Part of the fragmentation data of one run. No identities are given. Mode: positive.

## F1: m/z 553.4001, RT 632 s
large, 25-100% | 313.187; 553.399
medium, 5-25% | 263.204; 314.188; 315.183
small, 0-5% | 167.108; 204.161; 215.096; 223.062; 225.050; 264.917; 294.223; 299.076; 312.184; 313.279; 313.818; 314.110; 316.185; 354.211; 370.212; 371.058; 435.719; 471.242; 473.099; 519.224; 525.357; 551.364; 551.422

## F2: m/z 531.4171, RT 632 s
large, 25-100% | 105.003
medium, 5-25% | 97.104; 106.008; 106.997; 123.097; 169.199; 177.024; 345.215; 529.375
small, 0-5% | 69.967; 107.899; 109.102; 111.119; 113.007; 127.147; 161.067; 191.053; 193.025; 211.140; 251.998; 273.192; 274.039; 274.190; 301.139; 417.280; 463.013; 528.420; 529.428

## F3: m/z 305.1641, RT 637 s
large, 25-100% | 305.163
medium, 5-25% | 94.067; 113.062; 123.086; 151.052; 155.076; 161.136; 163.062; 164.107; 165.087; 184.893; 203.867; 209.118; 217.111; 218.122; 220.877; 225.206; 230.871; 238.141; 240.130; 243.094; 253.153; 263.096; 274.053; 274.099; 288.118; 303.148
small, 0-5% | 135.973

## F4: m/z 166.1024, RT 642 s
large, 25-100% | 124.091
medium, 5-25% | 83.065; 84.049; 94.064; 95.063; 98.076; 106.061; 107.064; 108.047; 121.098; 123.082; 125.092; 147.098; 150.965; 152.120
small, 0-5% | 81.052; 91.057; 93.060; 115.061; 118.070; 122.046; 122.085; 123.063; 126.049; 146.042; 146.097; 148.088; 150.071

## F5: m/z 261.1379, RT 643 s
large, 25-100% | 259.124; 261.139
medium, 5-25% | 96.084; 107.075; 135.078; 137.101; 149.058; 152.110; 163.100; 165.087; 173.090; 174.076; 174.104; 175.132; 178.091; 178.117; 181.091; 186.093; 191.057; 204.868; 212.890; 217.114; 218.100; 218.147; 221.179; 222.108; 230.117; 242.163

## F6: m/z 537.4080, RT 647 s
large, 25-100% | 537.411
medium, 5-25% | 214.891; 216.892; 217.161; 242.296; 267.157; 280.270; 282.285; 318.174; 369.084; 370.208; 381.159; 476.053; 494.415; 534.335; 535.371

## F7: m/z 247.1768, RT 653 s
large, 25-100% | 124.092; 148.094
medium, 5-25% | 91.058; 119.066; 120.061; 120.081; 123.096; 125.096; 137.035; 137.117; 147.093; 149.082; 149.114; 155.101; 165.118; 165.143; 166.126; 174.131; 177.108; 180.995; 186.112; 188.135; 189.124; 190.106; 201.132; 217.156; 221.138; 230.120

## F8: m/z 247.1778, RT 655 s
large, 25-100% | 124.093
medium, 5-25% | 101.043; 107.066; 108.053; 112.094; 118.064; 122.081; 125.075; 125.096; 137.085; 147.108; 148.094; 149.102; 157.106; 160.102; 162.110; 165.121; 166.113; 175.115; 176.162; 180.132; 189.118; 202.115; 207.093; 221.109; 228.126; 228.156; 235.152

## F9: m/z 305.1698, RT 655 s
large, 25-100% | 305.171
medium, 5-25% | 107.068; 118.068; 132.086; 132.109; 135.088; 136.109; 139.000; 160.114; 173.096; 185.086; 188.092; 194.092; 202.087; 218.092; 222.111; 225.121; 237.910; 243.071; 263.108; 264.148; 268.140; 276.159; 284.078; 285.118; 287.156; 290.152; 303.154

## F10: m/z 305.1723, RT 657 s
large, 25-100% | 305.172
medium, 5-25% | 111.060; 122.103; 133.055; 135.102; 138.074; 138.912; 156.072; 160.122; 163.108; 164.122; 164.940; 170.040; 171.030; 192.112; 199.119; 202.138; 204.085; 205.200; 208.099; 215.905; 232.153; 235.150; 278.176; 290.150; 303.128; 303.157; 303.232

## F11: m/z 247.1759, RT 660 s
large, 25-100% | 124.092; 148.094
medium, 5-25% | 83.065; 107.064; 125.095; 165.119; 189.123; 204.153
small, 0-5% | 103.061; 104.976; 120.084; 121.076; 122.070; 131.971; 136.098; 145.093; 147.114; 150.099; 162.115; 164.130; 164.158; 164.998; 177.146; 186.106; 190.115; 207.099; 230.139; 230.177

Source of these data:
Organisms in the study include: Homo sapiens, Rattus norvegicus
Acquired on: maXis
Preparation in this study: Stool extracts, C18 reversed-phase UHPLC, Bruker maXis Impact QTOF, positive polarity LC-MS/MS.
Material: stool
Method: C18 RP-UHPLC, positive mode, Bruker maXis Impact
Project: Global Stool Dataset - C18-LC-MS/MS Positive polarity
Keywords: Stool
Accession: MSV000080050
